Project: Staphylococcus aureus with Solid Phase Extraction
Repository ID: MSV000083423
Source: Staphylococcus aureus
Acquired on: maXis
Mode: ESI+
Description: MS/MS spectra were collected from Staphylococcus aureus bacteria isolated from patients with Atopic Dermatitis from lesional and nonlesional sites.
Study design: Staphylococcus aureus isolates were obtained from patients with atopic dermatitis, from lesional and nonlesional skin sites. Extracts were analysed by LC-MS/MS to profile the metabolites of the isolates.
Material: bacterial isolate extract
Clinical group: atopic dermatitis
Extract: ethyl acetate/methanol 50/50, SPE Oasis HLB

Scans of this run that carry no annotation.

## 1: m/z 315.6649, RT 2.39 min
# mz	relative abundance
84.047	422
86.095	150
102.057	999
120.069	229
129.099	205
130.050	489
147.072	180
169.136	217
170.080	165
181.094	153
185.038	263
186.130	153
199.108	134
201.122	131
215.138	147
217.119	238
222.124	128
231.145	147
240.138	266
241.127	171
243.158	156
244.103	156
244.126	538
265.155	171
272.117	125
273.139	147
281.095	147
294.191	202
304.159	113
305.190	254
309.188	147
315.666	162

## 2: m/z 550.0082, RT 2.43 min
# mz	relative abundance
113.962	711
115.963	999
151.976	323
184.951	317
185.091	247
195.074	212
211.139	329
215.132	270
230.159	511
244.128	823
252.171	370
258.112	552
271.904	347
292.199	405
299.922	147
308.141	276
311.178	194
333.146	229
355.117	194
387.184	241
398.397	118
401.100	253
432.878	176
451.964	247
484.173	82
511.173	159
548.271	229

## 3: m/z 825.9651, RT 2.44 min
# mz	relative abundance
227.898	83
236.858	68
243.894	76
245.889	107
261.909	86
264.876	134
268.890	135
270.948	66
274.934	92
279.911	119
298.125	112
299.927	102
321.932	116
340.897	64
341.936	66
357.900	164
359.909	79
359.953	96
405.158	84
429.219	119
432.484	109
471.933	89
502.203	66
550.982	83
577.286	66
579.936	64
581.933	266
581.989	71
659.218	68
677.961	127
693.949	94
695.935	66
700.841	134
822.034	112
823.028	66
825.969	999

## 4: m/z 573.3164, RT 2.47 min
# mz	relative abundance
102.056	107
112.081	163
169.117	220
197.101	270
217.125	245
218.123	119
227.099	135
229.136	154
232.149	163
233.128	104
235.111	299
249.107	113
250.943	154
266.164	122
286.139	107
292.203	198
304.197	364
305.197	141
314.172	201
319.227	113
328.147	176
332.160	129
332.190	189
335.186	110
346.136	97
348.745	141
375.107	141
378.051	113
407.158	104
413.231	182
448.274	107
474.199	151
515.273	185
529.311	110
558.271	107
573.310	999

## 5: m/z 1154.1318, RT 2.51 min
# mz	relative abundance
144.846	33
233.132	83
347.109	74
379.092	112
417.002	65
418.194	72
429.205	57
451.368	44
572.996	83
575.292	66
690.562	98
698.748	48
700.765	39
789.981	66
791.559	68
852.880	55
859.270	39
906.409	112
922.003	66
943.879	133
944.006	999
944.996	531
947.534	50
990.250	50
1051.900	52
1117.225	48

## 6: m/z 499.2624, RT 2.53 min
# mz	relative abundance
116.067	284
120.076	233
130.065	165
130.089	216
166.060	114
174.065	127
191.084	229
211.162	245
229.050	195
240.131	207
250.048	152
252.151	51
263.101	216
263.139	72
267.138	165
287.086	169
296.130	148
314.167	999
315.180	203
316.174	182
335.187	216
363.193	178
371.855	106
387.144	135
403.144	152
405.878	157
474.212	356
475.213	152
486.254	233

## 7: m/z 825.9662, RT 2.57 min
# mz	relative abundance
233.107	59
241.881	54
241.943	62
243.902	207
245.890	169
263.909	161
267.018	92
277.898	104
277.924	51
335.863	63
337.911	54
352.148	51
355.124	53
355.926	60
357.890	51
371.936	73
378.899	76
425.114	122
429.918	50
445.923	84
458.201	70
469.917	48
478.271	84
479.086	60
521.667	69
539.929	63
581.944	150
583.935	73
614.900	70
657.964	57
673.952	69
693.944	134
695.928	78
728.167	65
790.992	60
825.958	999

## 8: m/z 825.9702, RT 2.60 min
# mz	relative abundance
121.028	48
198.060	78
232.925	63
234.920	54
244.918	61
246.901	57
273.902	74
308.891	53
315.916	50
319.936	37
337.898	74
342.909	40
357.903	51
358.900	41
385.958	46
388.209	83
395.172	40
404.156	46
451.916	36
469.938	53
480.988	44
530.648	101
545.016	74
545.328	68
546.216	41
577.985	58
581.931	145
583.930	195
600.915	53
606.576	44
609.187	63
681.390	40
693.939	181
790.007	51
822.991	37
825.971	999

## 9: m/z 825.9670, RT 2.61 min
# mz	relative abundance
226.158	93
243.902	151
245.889	111
248.914	83
263.903	228
278.916	115
281.061	97
299.925	207
321.915	81
339.873	137
351.164	83
358.887	193
364.913	83
382.938	111
391.060	103
411.665	141
426.140	161
434.926	101
449.910	87
455.264	111
469.914	322
471.884	83
471.946	79
511.214	97
552.130	95
565.950	99
581.938	85
583.925	79
587.128	91
628.653	97
675.905	89
686.708	199
695.857	137
711.895	85
781.096	103
825.970	999

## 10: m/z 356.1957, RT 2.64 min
# mz	relative abundance
162.996	95
285.122	121
301.142	121
302.094	108
356.196	999

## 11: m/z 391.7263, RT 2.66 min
# mz	relative abundance
82.930	110
101.070	178
126.057	96
147.078	503
149.009	80
149.027	104
155.116	226
167.160	88
170.042	128
183.112	100
184.106	104
195.114	260
197.135	80
200.141	999
201.115	108
201.142	308
215.136	88
221.126	82
228.146	342
229.105	100
230.074	104
248.100	94
248.129	422
267.157	96
281.205	108
284.214	124
285.086	130
308.182	242
325.184	104
329.084	142
362.219	136
364.181	92
366.100	126
366.209	168
369.115	92
371.107	108

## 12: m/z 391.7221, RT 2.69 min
# mz	relative abundance
86.098	173
101.063	112
130.048	185
141.100	177
147.072	351
166.999	128
167.123	90
183.117	279
183.149	273
196.121	143
199.108	171
200.092	122
200.138	999
201.144	434
211.107	88
211.144	94
212.140	108
213.144	100
228.138	797
229.135	124
246.158	128
248.128	552
249.130	126
253.114	90
255.079	139
265.074	112
280.210	92
291.148	96
294.167	155
296.113	88
308.193	106
309.203	98
311.263	94
325.187	110
361.201	128
365.221	157

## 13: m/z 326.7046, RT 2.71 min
# mz	relative abundance
169.119	243
169.135	290
173.982	96
185.167	204
186.165	195
188.142	124
213.158	625
227.104	338
244.130	999
245.130	83
246.184	64
266.257	80
267.108	109
279.155	182
301.089	115
310.204	156
311.024	172
325.178	147

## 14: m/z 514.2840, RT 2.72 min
# mz	relative abundance
154.080	94
173.126	58
187.069	172
223.113	87
229.155	999
230.771	31
231.160	78
234.247	44
241.119	68
241.173	58
244.134	90
244.169	78
266.095	92
269.073	65
270.141	61
278.150	70
295.166	130
312.901	53
327.794	31
328.231	85
335.101	136
351.126	66
383.196	60
384.224	78
479.200	49
502.217	72
511.293	70
512.317	65

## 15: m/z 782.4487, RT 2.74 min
# mz	relative abundance
98.061	137
167.115	119
183.145	96
200.138	178
211.147	254
228.146	101
231.103	121
248.127	117
271.114	117
280.202	110
307.174	121
308.174	87
308.202	119
325.186	75
326.175	85
339.201	110
341.157	103
344.017	117
345.053	119
346.150	85
347.169	91
391.233	91
440.258	101
458.200	91
459.255	78
461.177	98
532.262	96
532.722	107
538.299	133
555.311	999
556.320	485
557.313	309
604.274	80
740.126	82
757.381	110
764.328	91

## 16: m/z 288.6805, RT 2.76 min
# mz	relative abundance
110.054	193
110.068	199
111.078	153
116.054	411
116.072	999
178.136	215
211.142	172
219.088	107
223.154	263
228.119	105
228.925	46
230.141	86
251.072	164
251.152	870
252.090	121
279.137	115
287.073	113

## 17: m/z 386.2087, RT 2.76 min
# mz	relative abundance
96.085	237
146.095	223
159.077	126
183.118	105
194.954	29
197.107	89
204.066	121
206.914	129
213.092	126
243.155	379
254.100	105
267.048	142
268.235	47
280.072	34
289.162	347
345.054	131
353.171	179
386.206	999

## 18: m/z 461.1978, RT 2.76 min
# mz	relative abundance
98.063	289
104.014	161
110.071	342
138.067	282
147.117	189
150.024	218
150.055	350
151.063	203
155.090	175
166.122	296
168.075	278
169.130	210
170.127	200
178.142	168
183.152	196
191.125	246
193.141	285
195.101	171
206.130	185
235.119	392
237.126	275
245.120	171
249.104	414
259.096	221
259.136	403
266.127	460
296.167	285
349.209	171
351.193	175
360.196	235
363.181	368
393.700	203
395.218	239
459.183	414
459.254	253
461.198	999

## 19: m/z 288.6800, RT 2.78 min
# mz	relative abundance
110.024	93
110.072	811
115.841	37
116.072	999
117.079	161
178.112	55
183.155	117
184.105	68
206.138	71
223.157	475
229.157	75
234.126	62
235.120	79
251.092	55
251.153	753
252.150	44
253.158	80
259.795	35
270.238	53

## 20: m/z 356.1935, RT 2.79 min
# mz	relative abundance
86.093	112
116.070	133
164.111	124
170.107	63
211.141	116
213.089	57
223.865	131
231.086	53
233.093	141
243.113	63
255.146	118
269.134	80
271.136	74
288.921	74
319.178	38
356.194	999

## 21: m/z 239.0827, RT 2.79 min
# mz	relative abundance
97.101	178
216.917	189
239.085	999

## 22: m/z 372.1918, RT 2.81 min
# mz	relative abundance
129.076	101
132.063	177
133.088	110
201.135	226
202.145	98
216.104	168
217.134	139
229.092	72
229.129	275
231.131	200
249.152	67
257.129	999
258.135	145
259.131	266
275.142	156
312.101	75
319.080	107
321.109	98
329.079	142
348.060	145
351.045	136
372.196	614

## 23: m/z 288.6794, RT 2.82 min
# mz	relative abundance
86.098	50
110.072	251
111.078	35
116.072	999
117.076	75
178.132	121
223.154	144
251.152	384
252.154	57

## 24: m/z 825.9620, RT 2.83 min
# mz	relative abundance
234.917	84
245.894	84
247.911	110
263.141	67
263.903	80
279.163	112
283.072	84
306.115	99
307.911	65
323.200	89
326.092	95
335.025	151
337.892	65
338.180	73
338.894	99
357.904	175
363.180	78
372.229	67
419.140	82
449.912	140
450.204	78
469.925	201
477.971	61
496.257	91
541.159	113
544.271	115
557.963	97
581.841	65
581.920	73
583.235	89
587.934	67
645.310	87
673.948	113
693.955	67
735.234	89
825.965	999

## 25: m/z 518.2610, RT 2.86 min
# mz	relative abundance
116.074	456
226.114	318
248.930	491
250.071	219
259.126	370
261.089	139
261.163	294
273.089	289
296.162	364
306.115	745
306.949	75
317.058	266
320.193	277
342.070	219
350.000	231
350.209	208
355.165	214
367.223	335
373.183	242
374.190	289
417.173	248
419.188	999
420.197	115
450.986	260
495.217	266

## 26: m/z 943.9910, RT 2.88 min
# mz	relative abundance
181.080	80
267.122	83
279.251	28
320.932	85
326.184	58
328.962	52
365.149	72
371.197	83
378.141	63
392.180	53
480.194	69
480.244	136
505.250	69
506.173	41
516.113	69
530.108	49
540.251	85
555.334	50
556.205	42
578.185	53
580.724	42
581.359	66
633.160	69
699.877	63
711.267	63
715.135	66
717.816	58
720.287	55
765.097	97
766.196	36
817.902	41
869.440	42
897.110	72
914.062	60
941.785	24
943.987	999

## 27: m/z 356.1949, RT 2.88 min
# mz	relative abundance
116.071	90
322.146	110
329.010	60
337.651	84
339.197	62
350.217	31
356.194	999

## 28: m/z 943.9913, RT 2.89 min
# mz	relative abundance
235.120	79
289.025	46
362.146	76
369.172	76
372.659	79
419.992	35
461.846	58
467.237	67
509.923	28
512.194	56
530.005	59
543.830	66
554.083	81
563.960	77
613.103	56
655.280	64
666.387	28
677.980	100
678.360	82
716.272	30
845.909	30
857.039	36
902.001	87
923.047	23
931.920	51
942.315	28
943.989	999

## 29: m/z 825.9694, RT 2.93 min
# mz	relative abundance
166.909	121
169.960	128
245.905	104
250.919	95
261.121	99
263.921	89
265.891	84
266.883	82
295.931	82
320.926	89
328.128	110
337.892	173
338.895	82
343.923	106
349.226	104
355.906	104
359.913	117
432.930	91
453.951	91
456.237	91
467.913	108
470.896	147
476.256	91
523.227	87
581.880	87
581.936	186
583.916	134
591.290	84
602.885	121
693.939	277
693.980	156
695.955	143
713.948	89
823.416	91
824.098	169
825.962	999

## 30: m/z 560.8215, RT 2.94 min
# mz	relative abundance
101.074	102
145.054	102
147.078	350
148.077	98
166.088	113
197.113	98
198.123	98
211.135	134
226.116	324
229.149	126
231.093	122
236.968	107
244.122	124
248.128	493
249.131	173
299.932	107
312.192	203
324.160	137
335.123	96
340.164	126
357.917	98
391.204	128
425.262	139
436.212	205
440.256	115
441.256	102
453.170	102
453.232	280
454.248	329
517.314	100
538.346	109
539.286	134
555.310	999
556.303	171
557.316	134
558.239	113

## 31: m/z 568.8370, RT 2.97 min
# mz	relative abundance
129.105	52
197.123	48
198.130	44
209.094	32
213.085	68
226.121	152
230.114	999
231.115	107
276.180	32
328.228	65
339.202	78
437.200	33
468.247	86
470.252	50
485.272	34
538.304	34
567.321	31

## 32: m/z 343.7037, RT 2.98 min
# mz	relative abundance
82.087	50
112.089	110
116.067	59
120.082	78
150.061	73
156.075	124
157.109	198
169.109	329
183.124	96
186.132	249
193.109	67
197.113	51
208.118	83
210.111	57
214.130	562
215.141	133
217.134	143
218.124	74
229.154	999
230.159	268
233.081	30
234.109	77
234.133	69
254.139	59
259.162	67
278.156	128
283.176	45
295.188	98
310.195	42
311.179	84
320.177	63
342.200	58

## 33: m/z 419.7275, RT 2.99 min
# mz	relative abundance
173.127	32
183.150	100
184.159	33
211.139	38
213.089	65
217.131	126
230.115	999
231.115	144
240.171	32
245.102	33
245.132	45
246.126	41
252.129	43
337.222	70
365.225	139
366.212	51
399.203	45

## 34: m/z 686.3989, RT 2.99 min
# mz	relative abundance
155.090	55
159.091	95
175.107	145
183.145	60
186.136	74
229.153	106
231.155	48
236.121	125
239.036	63
239.143	81
249.131	113
261.166	46
268.170	48
296.169	48
302.156	77
309.139	51
323.094	55
347.140	58
362.162	48
363.190	65
371.195	58
384.849	66
429.187	51
440.195	46
441.228	49
458.254	55
468.226	55
488.239	56
556.287	55
573.317	80
574.328	54
608.297	55
652.099	52
669.380	99
670.371	47
686.397	999

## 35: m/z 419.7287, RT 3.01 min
# mz	relative abundance
165.070	42
183.153	30
217.133	121
230.023	44
230.115	999
231.114	50
240.178	41
245.123	121
252.135	101
302.151	57
303.164	38
313.193	43
337.227	145
365.219	143
367.240	35
399.205	61
401.184	32

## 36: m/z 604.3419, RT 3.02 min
# mz	relative abundance
130.047	31
147.079	143
173.127	92
174.129	42
183.150	39
195.115	61
198.123	63
201.130	57
213.088	47
217.146	31
226.118	131
228.129	58
230.111	53
231.096	55
234.164	33
243.105	35
248.123	254
308.191	51
312.163	52
312.196	38
323.134	38
340.162	301
341.163	65
425.238	63
426.251	47
436.241	39
453.243	174
458.261	69
537.310	43
539.307	36
540.268	32
551.306	38
555.313	999
556.314	292
557.321	36
558.326	33

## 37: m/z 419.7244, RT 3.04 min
# mz	relative abundance
169.002	115
169.075	101
173.127	85
185.090	79
194.125	75
201.117	97
212.104	109
212.147	77
217.115	113
223.054	67
230.113	999
231.093	79
231.117	105
233.172	109
240.168	64
245.125	119
245.143	117
248.127	66
251.003	119
287.094	70
294.063	81
325.043	54
338.225	60
339.222	83
350.107	72
365.215	193
367.041	143
371.255	89
390.131	50
400.670	87

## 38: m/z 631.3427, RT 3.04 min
# mz	relative abundance
115.086	259
129.102	196
155.083	243
166.123	302
183.149	357
185.130	196
211.139	168
214.125	223
261.096	196
271.935	125
275.094	192
277.165	110
297.080	172
302.151	270
330.196	462
331.205	494
341.214	204
376.180	192
384.204	63
443.232	161
448.209	67
472.281	161
495.203	165
501.200	157
508.236	118
511.730	82
597.308	125
613.271	149
629.370	121
631.342	999

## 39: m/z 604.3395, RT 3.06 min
# mz	relative abundance
119.085	56
130.053	89
165.041	66
173.134	59
183.145	55
219.090	54
226.124	135
227.105	68
244.125	110
248.121	194
251.147	53
265.706	50
295.144	58
297.168	52
312.197	118
322.159	71
323.133	51
337.227	57
340.164	295
356.193	46
358.194	50
366.173	52
381.251	61
390.189	52
391.256	45
392.232	51
408.227	51
453.247	106
458.265	58
466.305	46
537.302	124
538.307	47
540.270	75
555.312	999
556.311	285
557.315	145

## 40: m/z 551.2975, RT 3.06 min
# mz	relative abundance
120.082	208
170.129	204
174.042	197
183.110	583
185.094	193
186.077	193
195.116	280
200.139	741
201.154	201
215.138	360
228.135	322
229.155	708
233.102	212
249.900	231
266.120	174
278.147	174
280.164	159
289.166	174
326.136	182
326.174	197
326.205	999
327.202	174
347.157	231
350.946	280
378.110	155
387.241	166
434.226	280
468.204	193
472.248	163
491.267	254
493.192	261
514.158	197
517.269	166
521.292	170
531.286	193
537.275	307
